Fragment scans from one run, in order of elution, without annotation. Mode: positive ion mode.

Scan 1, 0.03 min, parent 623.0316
[125.993,7] [168.000,5] [269.935,7] [287.943,5] [289.940,13] [351.956,7] [353.958,6] [393.973,11]
[413.972,12] [415.976,13] [455.986,15] [475.991,14] [477.993,43] [478.983,5] [540.006,71] [541.010,16]
[558.013,41] [623.029,100]

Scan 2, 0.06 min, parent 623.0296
[125.992,7] [269.934,7] [289.943,11] [393.969,35] [395.964,8] [413.973,11] [415.968,18] [455.987,11]
[475.996,17] [477.988,37] [478.977,7] [540.004,100] [541.015,12] [558.017,29] [559.014,12] [623.028,100]

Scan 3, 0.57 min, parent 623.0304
[250.969,5] [285.949,5] [291.933,5] [351.960,8] [353.955,6] [373.958,5] [391.973,7] [393.967,23]
[413.977,13] [415.973,18] [416.960,7] [455.993,8] [475.994,20] [477.986,37] [540.006,64] [541.004,9]
[558.014,23] [623.030,100]

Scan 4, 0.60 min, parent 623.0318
[287.947,6] [290.006,8] [311.943,9] [331.956,12] [349.960,8] [351.961,8] [393.974,6] [395.972,9]
[415.977,9] [455.989,14] [457.984,7] [475.991,11] [477.990,24] [540.007,93] [541.010,11] [542.013,6]
[558.021,35] [623.031,100]

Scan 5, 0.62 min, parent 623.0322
[291.939,9] [331.954,12] [336.945,5] [351.965,16] [353.954,9] [393.969,22] [413.976,11] [415.968,11]
[455.985,20] [475.994,22] [477.990,33] [540.006,100] [541.015,10] [558.015,19] [623.030,83]

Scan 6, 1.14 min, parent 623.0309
[289.942,7] [311.950,7] [331.948,15] [351.961,10] [393.970,19] [395.960,8] [413.973,11] [415.971,9]
[455.990,8] [456.990,7] [457.987,7] [475.986,13] [477.987,34] [540.004,83] [541.019,8] [542.008,7]
[558.016,30] [623.033,100]

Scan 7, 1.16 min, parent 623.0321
[245.936,5] [269.928,5] [287.943,5] [331.949,9] [351.962,5] [352.938,5] [393.967,29] [411.994,7]
[415.973,14] [416.957,5] [455.990,19] [475.986,9] [477.987,23] [540.004,66] [541.012,9] [558.018,29]
[602.043,5] [623.034,100]

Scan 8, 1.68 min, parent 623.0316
[254.934,7] [274.935,5] [291.935,7] [311.943,6] [329.956,5] [331.954,13] [351.976,12] [393.972,16]
[413.980,14] [455.988,9] [457.985,6] [475.989,18] [476.986,10] [477.986,49] [540.003,87] [541.019,16]
[558.016,40] [623.033,100]

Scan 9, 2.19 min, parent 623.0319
[206.968,7] [270.987,7] [289.943,7] [331.953,10] [351.959,12] [391.969,7] [393.964,12] [395.959,9]
[413.977,14] [415.968,18] [455.990,30] [457.990,7] [475.991,12] [477.991,39] [540.005,100] [541.003,10]
[558.018,33] [623.029,77]

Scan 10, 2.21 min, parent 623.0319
[287.941,6] [331.954,15] [351.963,6] [353.960,8] [391.967,5] [393.969,16] [394.011,6] [394.979,9]
[395.965,6] [413.979,18] [415.970,16] [455.986,26] [475.995,16] [477.992,30] [540.007,100] [540.997,13]
[558.017,22] [623.029,89]

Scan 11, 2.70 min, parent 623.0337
[290.935,7] [331.957,10] [351.957,6] [352.944,6] [393.976,24] [411.975,8] [413.986,13] [415.968,15]
[416.968,7] [455.985,11] [457.994,7] [475.992,33] [476.993,7] [477.991,23] [540.008,100] [541.007,12]
[558.017,17] [623.032,85]

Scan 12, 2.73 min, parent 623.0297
[212.911,6] [248.970,9] [290.922,7] [331.943,7] [351.954,16] [352.018,6] [353.950,12] [393.967,34]
[413.977,12] [415.967,12] [455.990,26] [458.988,6] [475.990,18] [477.994,31] [540.000,92] [541.006,10]
[558.022,25] [623.028,100]

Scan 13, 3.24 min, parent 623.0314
[289.943,7] [290.930,7] [292.929,8] [331.955,13] [371.972,12] [393.970,24] [395.958,9] [413.980,13]
[415.963,8] [455.982,9] [475.999,10] [477.986,33] [478.994,9] [540.005,94] [541.009,26] [558.014,37]
[559.011,9] [623.028,100]

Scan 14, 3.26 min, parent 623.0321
[332.012,5] [351.953,11] [391.970,5] [393.975,19] [413.976,16] [415.971,15] [433.980,6] [455.987,8]
[456.986,5] [457.982,7] [475.998,24] [477.992,24] [478.996,9] [540.007,87] [541.017,19] [558.022,28]
[574.126,5] [623.034,100]

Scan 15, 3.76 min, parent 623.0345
[269.938,10] [289.943,9] [292.913,9] [331.950,23] [351.964,14] [393.967,11] [413.979,17] [415.974,12]
[455.986,21] [457.987,9] [475.992,16] [477.988,34] [478.987,10] [540.008,90] [541.013,15] [558.018,15]
[559.014,9] [623.033,100]

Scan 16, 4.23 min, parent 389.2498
[81.070,11] [95.081,8] [101.060,13] [115.960,6] [121.026,8] [149.021,14] [157.100,6] [193.034,7]
[222.925,7] [241.176,6] [245.047,7] [248.917,8] [252.941,7] [287.958,6] [290.940,6] [297.127,7]
[354.867,8] [389.249,100]

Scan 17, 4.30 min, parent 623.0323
[246.924,8] [287.949,11] [292.924,9] [329.948,9] [331.954,10] [351.960,12] [353.953,8] [393.970,18]
[413.971,9] [415.966,13] [455.995,15] [475.993,27] [477.988,22] [478.992,7] [540.007,78] [541.014,12]
[558.017,28] [623.031,100]

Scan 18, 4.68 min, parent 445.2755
[116.003,9] [123.080,11] [151.115,8] [182.961,8] [183.070,8] [203.018,9] [223.051,11] [226.102,8]
[239.128,8] [259.852,11] [262.191,8] [298.076,11] [306.867,8] [320.987,7] [359.098,8] [403.167,8]
[410.074,8] [445.274,100]

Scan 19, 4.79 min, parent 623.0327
[168.974,4] [241.111,4] [245.935,5] [287.948,4] [290.929,4] [331.956,5] [351.959,9] [393.970,21]
[413.969,6] [415.972,16] [416.953,7] [455.983,12] [475.994,9] [477.992,17] [540.009,45] [541.005,8]
[558.011,12] [623.030,100]

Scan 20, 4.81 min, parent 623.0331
[118.008,4] [245.938,7] [247.927,4] [316.944,4] [329.955,6] [362.912,4] [370.019,4] [393.969,8]
[413.968,9] [415.973,9] [455.987,13] [475.984,10] [477.986,23] [540.004,54] [541.030,6] [558.021,24]
[594.724,4] [623.033,100]

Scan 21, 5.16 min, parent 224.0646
[91.051,16] [96.942,16] [137.010,24] [151.027,32] [155.017,17] [162.938,22] [169.034,38] [174.992,17]
[175.943,18] [178.997,18] [191.003,70] [192.000,39] [192.995,17] [196.973,26] [207.029,22] [209.011,100]
[211.007,15] [214.982,17]

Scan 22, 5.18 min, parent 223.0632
[84.044,17] [101.948,23] [121.009,16] [125.026,27] [134.013,18] [144.001,24] [168.983,16] [176.151,19]
[177.115,21] [181.984,23] [191.001,49] [194.993,18] [202.966,18] [207.031,100] [208.010,18] [208.031,16]
[209.014,66] [210.013,16]

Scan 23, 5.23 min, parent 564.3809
[223.047,5] [269.088,4] [333.158,5] [343.906,6] [350.876,7] [351.973,4] [361.232,6] [372.394,6]
[374.154,5] [378.997,6] [382.064,5] [402.301,4] [407.144,5] [419.918,4] [448.855,5] [491.866,5]
[515.342,6] [564.377,100]

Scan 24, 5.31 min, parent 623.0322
[269.940,8] [331.958,7] [373.966,6] [390.976,5] [393.972,19] [395.961,6] [413.975,19] [455.990,21]
[457.982,14] [475.992,13] [477.985,14] [478.970,5] [518.985,6] [540.003,64] [558.013,34] [559.031,7]
[602.044,6] [623.030,100]

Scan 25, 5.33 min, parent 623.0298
[198.005,6] [267.940,6] [291.939,9] [311.948,8] [393.968,15] [413.976,8] [415.970,11] [438.091,8]
[455.985,13] [476.001,11] [477.988,18] [540.005,71] [541.004,12] [558.020,33] [559.010,15] [596.284,6]
[621.433,10] [623.035,100]

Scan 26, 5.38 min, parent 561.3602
[99.951,8] [221.920,5] [237.083,5] [258.104,6] [262.891,5] [277.983,6] [312.946,8] [317.176,5]
[335.190,10] [363.060,8] [377.769,5] [383.423,8] [385.361,9] [393.010,6] [401.117,6] [457.685,7]
[500.227,5] [561.358,100]

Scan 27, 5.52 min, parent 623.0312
[133.978,4] [287.939,4] [339.137,4] [393.976,6] [413.978,7] [415.969,5] [443.817,4] [455.982,6]
[457.998,6] [475.990,12] [477.987,26] [510.194,3] [540.007,39] [541.000,6] [547.144,4] [558.018,12]
[621.418,100] [623.035,54]

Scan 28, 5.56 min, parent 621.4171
[168.003,4] [248.979,4] [391.970,3] [393.976,4] [413.973,5] [415.967,8] [437.955,3] [455.989,3]
[457.980,5] [477.989,6] [495.989,2] [540.004,31] [541.003,3] [558.022,11] [581.370,3] [619.402,3]
[619.429,3] [621.417,100]

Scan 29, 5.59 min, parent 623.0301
[269.938,10] [288.933,9] [312.930,8] [329.964,13] [331.950,13] [393.965,25] [415.971,19] [455.983,15]
[475.991,26] [477.992,22] [516.469,9] [540.007,71] [541.007,14] [558.022,15] [560.020,8] [602.039,8]
[621.419,78] [623.035,100]

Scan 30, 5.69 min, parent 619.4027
[137.000,10] [143.034,12] [188.974,11] [240.111,13] [251.883,12] [292.932,10] [374.955,11] [393.961,14]
[411.986,10] [413.981,16] [456.769,10] [477.991,91] [509.060,10] [535.367,11] [540.002,97] [540.990,11]
[558.018,38] [619.397,100]

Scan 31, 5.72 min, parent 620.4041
[97.995,9] [141.063,9] [263.151,10] [351.956,17] [353.953,12] [371.037,9] [377.947,9] [393.977,18]
[415.974,22] [456.008,14] [464.939,12] [477.987,37] [487.173,8] [540.006,100] [541.006,11] [558.016,26]
[559.022,9] [620.404,53]

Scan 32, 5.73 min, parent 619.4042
[290.932,9] [312.937,10] [329.958,14] [339.882,10] [373.326,10] [373.954,13] [393.969,20] [403.030,9]
[415.961,18] [438.772,11] [455.988,21] [475.988,13] [477.987,19] [515.935,13] [540.005,92] [541.003,17]
[558.017,39] [619.398,100]

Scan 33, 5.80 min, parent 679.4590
[137.093,6] [141.951,5] [215.039,6] [264.127,6] [277.103,6] [281.894,6] [348.137,7] [363.045,10]
[364.214,6] [396.042,6] [409.693,6] [478.568,9] [530.004,7] [531.271,6] [579.432,9] [677.327,7]
[677.436,11] [679.460,100]

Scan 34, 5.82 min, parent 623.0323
[204.979,10] [289.943,14] [310.986,11] [336.939,9] [354.943,9] [369.235,8] [393.973,17] [413.977,15]
[415.965,13] [457.985,11] [475.987,22] [477.987,33] [540.003,99] [558.013,38] [559.023,11] [564.644,8]
[621.229,9] [623.028,100]

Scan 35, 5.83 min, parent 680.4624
[161.010,6] [161.095,5] [195.140,4] [211.012,5] [211.041,4] [233.170,4] [297.115,5] [339.243,4]
[385.831,4] [394.292,4] [477.099,5] [482.085,5] [509.742,4] [565.862,5] [585.517,5] [611.886,6]
[661.450,6] [680.462,100]

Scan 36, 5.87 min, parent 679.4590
[89.062,2] [217.142,2] [252.958,2] [382.458,3] [383.233,2] [396.484,3] [401.009,2] [403.156,2]
[411.120,2] [412.871,2] [469.035,2] [474.548,2] [495.473,2] [542.441,2] [578.834,2] [627.200,2]
[677.445,4] [679.460,100]

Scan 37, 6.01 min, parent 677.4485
[151.034,7] [169.995,8] [175.128,10] [333.161,7] [348.993,7] [387.162,8] [393.291,10] [401.962,7]
[415.751,9] [469.910,8] [497.961,8] [528.551,7] [530.254,7] [543.284,9] [552.629,8] [554.425,8]
[660.583,8] [677.445,100]

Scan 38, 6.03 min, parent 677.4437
[175.134,4] [232.020,5] [290.919,4] [291.197,5] [373.018,5] [384.033,6] [388.031,8] [413.076,5]
[421.238,4] [435.017,5] [508.974,4] [538.903,4] [540.473,6] [574.975,7] [613.299,5] [621.831,5]
[643.420,5] [677.443,100]

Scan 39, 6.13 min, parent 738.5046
[81.070,4] [230.001,3] [304.973,3] [323.009,3] [353.116,4] [416.001,5] [459.129,4] [463.018,3]
[489.099,3] [555.023,3] [588.205,3] [590.379,4] [592.968,3] [696.973,3] [710.939,3] [735.480,6]
[736.490,5] [738.507,100]

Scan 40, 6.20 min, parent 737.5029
[175.133,3] [223.002,3] [259.225,4] [301.153,3] [311.065,3] [346.005,3] [351.907,4] [373.239,4]
[488.014,3] [513.679,3] [525.023,3] [569.906,3] [574.067,4] [577.306,4] [694.963,3] [735.345,3]
[735.487,10] [737.501,100]

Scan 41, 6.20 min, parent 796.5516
[113.061,91] [156.986,67] [167.015,88] [208.971,72] [307.185,71] [311.226,93] [343.123,81] [411.241,67]
[429.267,100] [492.417,86] [497.260,71] [511.286,85] [513.014,89] [602.251,88] [631.914,98] [646.311,92]
[648.266,80] [659.922,80]

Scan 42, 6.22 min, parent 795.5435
[117.093,7] [120.960,5] [136.045,5] [334.985,6] [344.954,7] [420.953,6] [462.019,6] [483.168,5]
[681.236,7] [690.516,9] [691.045,6] [768.336,5] [773.141,6] [774.557,6] [778.919,7] [786.736,7]
[793.517,6] [795.545,100]

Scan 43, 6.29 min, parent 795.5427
[121.963,3] [175.130,6] [202.892,3] [400.994,3] [433.245,3] [453.174,3] [491.145,3] [495.787,3]
[532.963,3] [556.909,3] [577.040,3] [583.041,5] [661.353,3] [667.704,3] [738.314,3] [751.040,3]
[793.512,3] [795.544,100]

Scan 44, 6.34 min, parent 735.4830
[116.096,6] [128.151,8] [136.009,6] [145.111,8] [340.031,6] [345.927,6] [366.002,6] [367.266,6]
[426.807,6] [467.010,8] [504.744,6] [549.200,5] [558.072,7] [580.227,6] [622.034,7] [667.026,6]
[715.889,6] [735.482,100]

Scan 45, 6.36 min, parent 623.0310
[149.132,10] [173.128,8] [255.096,8] [287.959,14] [292.916,9] [331.954,12] [351.962,8] [393.966,11]
[395.962,11] [413.970,21] [415.976,19] [447.052,8] [453.161,10] [455.986,11] [477.988,33] [540.002,100]
[558.019,37] [623.035,98]

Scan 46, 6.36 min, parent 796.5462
[125.100,3] [133.089,4] [160.108,3] [176.136,5] [186.999,5] [461.828,4] [479.078,4] [520.060,4]
[642.521,4] [644.080,5] [656.551,4] [701.983,3] [715.812,4] [724.984,4] [735.069,5] [776.993,4]
[792.618,4] [796.546,100]

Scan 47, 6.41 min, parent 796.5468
[118.094,2] [121.103,2] [133.082,2] [150.977,2] [228.030,2] [235.173,2] [291.219,2] [308.682,2]
[347.185,2] [425.384,2] [616.157,2] [619.952,2] [675.304,2] [675.493,2] [685.416,2] [697.522,2]
[740.196,2] [796.544,100]

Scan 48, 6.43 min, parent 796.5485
[156.028,1] [179.971,1] [225.039,1] [234.192,1] [403.069,1] [516.620,1] [573.250,1] [652.964,1]
[673.025,1] [679.157,1] [768.891,1] [792.635,1] [793.513,1] [794.547,1] [796.549,100]

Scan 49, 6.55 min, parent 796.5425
[74.931,18] [98.066,24] [131.070,19] [160.045,18] [221.134,18] [268.878,21] [311.298,18] [433.744,18]
[444.420,18] [496.030,18] [550.877,19] [565.064,19] [576.900,19] [633.435,26] [774.948,19] [793.524,78]
[794.537,60] [796.539,100]

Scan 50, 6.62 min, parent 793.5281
[89.055,7] [117.094,14] [133.086,8] [147.966,7] [151.113,6] [175.137,7] [177.113,9] [219.124,7]
[229.217,6] [454.537,6] [541.543,7] [637.011,7] [690.683,6] [699.154,7] [733.072,6] [734.979,6]
[739.059,8] [793.530,100]

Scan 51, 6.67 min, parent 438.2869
[126.982,7] [132.079,7] [132.987,7] [299.072,7] [303.107,8] [317.898,8] [331.205,9] [345.144,7]
[348.171,7] [352.411,7] [378.111,7] [388.724,8] [389.254,11] [401.153,7] [419.171,12] [419.214,7]
[436.304,8] [438.285,100]

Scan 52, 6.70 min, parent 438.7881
[116.936,13] [117.096,11] [272.982,11] [288.872,13] [289.196,13] [307.128,11] [327.044,13] [376.889,12]
[391.110,14] [400.151,15] [403.344,12] [411.224,12] [419.171,29] [425.687,16] [435.775,12] [436.289,15]
[437.189,26] [438.789,100]

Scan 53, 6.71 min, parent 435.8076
[145.066,55] [202.793,38] [215.901,42] [232.130,100] [256.927,39] [259.914,40] [261.151,74] [262.965,37]
[291.201,48] [297.110,51] [307.359,46] [321.157,76] [347.171,71] [349.209,38] [372.241,46] [372.426,40]
[389.255,45] [400.963,38]

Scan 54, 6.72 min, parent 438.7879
[153.018,5] [190.996,7] [223.084,9] [229.988,5] [233.172,6] [253.965,6] [283.172,9] [331.241,7]
[354.207,6] [361.001,6] [381.095,6] [383.101,8] [401.158,7] [408.247,6] [419.180,8] [437.189,9]
[437.271,5] [438.788,100]

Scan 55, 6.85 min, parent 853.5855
[125.095,7] [133.975,9] [356.149,7] [517.975,7] [584.995,7] [622.026,6] [639.411,9] [650.779,7]
[653.976,6] [665.855,6] [696.235,7] [729.219,6] [766.099,8] [807.997,33] [808.998,8] [820.990,7]
[851.572,40] [853.585,100]

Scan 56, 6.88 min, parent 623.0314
[89.062,11] [121.067,15] [133.087,18] [233.187,40] [277.218,32] [290.948,10] [331.960,13] [393.977,22]
[415.983,17] [475.985,11] [477.986,31] [495.982,11] [540.009,84] [541.020,13] [558.011,18] [605.429,13]
[621.033,11] [623.029,100]

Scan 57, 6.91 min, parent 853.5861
[113.076,8] [247.193,8] [257.164,7] [333.104,7] [425.995,7] [483.362,8] [555.473,10] [618.971,7]
[706.052,7] [765.053,7] [771.557,6] [808.003,22] [808.987,8] [810.014,6] [816.312,12] [833.617,7]
[851.569,100] [853.585,61]

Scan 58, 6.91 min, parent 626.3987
[122.069,11] [127.040,11] [139.079,10] [145.001,17] [199.977,10] [221.181,9] [277.185,10] [287.151,13]
[341.230,10] [352.945,9] [405.995,9] [457.995,18] [472.032,9] [541.012,9] [606.611,11] [623.031,62]
[624.040,22] [626.397,100]

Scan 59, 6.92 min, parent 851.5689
[117.093,6] [133.968,7] [217.984,6] [233.168,8] [307.187,6] [329.146,8] [493.079,7] [519.498,6]
[579.535,7] [608.995,7] [650.937,7] [663.074,8] [663.196,7] [773.517,7] [808.009,32] [809.002,8]
[828.996,6] [851.573,100]

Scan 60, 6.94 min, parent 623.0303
[116.965,8] [210.117,12] [329.957,13] [352.936,15] [369.880,8] [393.296,8] [393.969,9] [413.973,20]
[415.970,12] [435.980,14] [455.987,10] [456.987,8] [476.000,11] [477.987,23] [540.011,73] [541.013,10]
[558.017,13] [623.032,100]

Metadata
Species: Homo sapiens
Acquired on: maXis
Sample: blank injection
Run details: material: sputum; method: Bruker maXis Impact II, C18 reversed-phase LC-MS/MS; clinical group: cystic fibrosis; extract: ethyl acetate and methanol
Data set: Longitudinal CF Sputum Samples
Repository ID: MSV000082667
